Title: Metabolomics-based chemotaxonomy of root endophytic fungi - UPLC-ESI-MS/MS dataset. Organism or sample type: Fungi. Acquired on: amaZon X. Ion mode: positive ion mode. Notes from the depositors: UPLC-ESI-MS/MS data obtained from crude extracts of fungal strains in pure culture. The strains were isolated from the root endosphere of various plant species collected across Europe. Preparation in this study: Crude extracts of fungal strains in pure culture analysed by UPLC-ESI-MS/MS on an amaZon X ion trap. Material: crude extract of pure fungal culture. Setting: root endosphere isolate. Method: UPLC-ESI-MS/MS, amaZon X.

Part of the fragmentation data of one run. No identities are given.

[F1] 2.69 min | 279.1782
strong (>30%): 111.0571 157.0493 175.0885 208.0367 219.1105 243.0234 245.1356 259.1522 261.1563 264.0677
medium (5-30%): 159.1461 177.1390 203.0601 263.1854

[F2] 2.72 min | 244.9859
strong (>30%): 120.0897 217.0901
medium (5-30%): 109.0843 144.0536 184.9976 187.1588 199.0923 199.9903 201.1462 209.0751 215.0207 225.0987 227.1310 228.0629

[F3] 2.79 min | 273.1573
strong (>30%): 144.0764 256.0873
medium (5-30%): 143.0219 145.1279 226.0403 227.8766 229.0687 253.1605 254.0321 255.0489
weak (<5%): 132.1625 161.1394 186.9921 211.8822

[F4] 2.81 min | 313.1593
strong (>30%): 103.1081 109.1104 125.0529 132.9564 135.1470 191.0299 207.9927 208.8971 235.0848 237.1777 257.2601 285.2405 293.1182 295.1097

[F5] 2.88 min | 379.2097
strong (>30%): 157.0304 171.1908 195.1052 253.1212 280.9716 293.1899 295.0840 296.0817 333.8685 359.2971 360.9001 361.2275 363.2838 368.3659

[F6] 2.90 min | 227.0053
strong (>30%): 183.0035
medium (5-30%): 109.0668 111.0843 114.0247 141.0525 154.0532 161.1381 163.0843 167.0672 181.1438 190.9907 209.0370
weak (<5%): 181.8654 208.1761

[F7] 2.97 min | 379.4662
strong (>30%): 169.0533 279.0854 317.9753 332.0008 334.0900 335.1133 335.9248 343.0716 358.6817 359.9721 361.0439 361.2679 362.0233 367.0493

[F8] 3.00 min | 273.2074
strong (>30%): 144.0476 256.0690
medium (5-30%): 143.0575 255.0901
weak (<5%): 227.1443 228.0445 229.0299 245.0572

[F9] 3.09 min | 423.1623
strong (>30%): 224.8702 225.9577 239.0984 361.9059 363.9997 386.0525 405.2274 413.9226
medium (5-30%): 223.0289 302.9314 331.9669 338.1960 379.0963 402.4607

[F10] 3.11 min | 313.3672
strong (>30%): 109.0977 133.0725 217.9602 225.8658 237.1821 241.8960 252.0984 272.0851 277.1516 293.9969 294.9726 295.1960 296.7980 299.8421

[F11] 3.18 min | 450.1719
strong (>30%): 253.9860 339.0334 363.9539 407.9690
medium (5-30%): 252.0122 253.0103 254.9993 269.9518 321.9513 361.9591 363.1086 364.9957 365.9265 408.9405

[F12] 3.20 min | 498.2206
strong (>30%): 435.0854
medium (5-30%): 255.0343 255.9872 257.1023 299.9945 317.9457 318.2769 318.9304 319.1389 320.0914 321.0239 364.9816 393.0145 436.0859
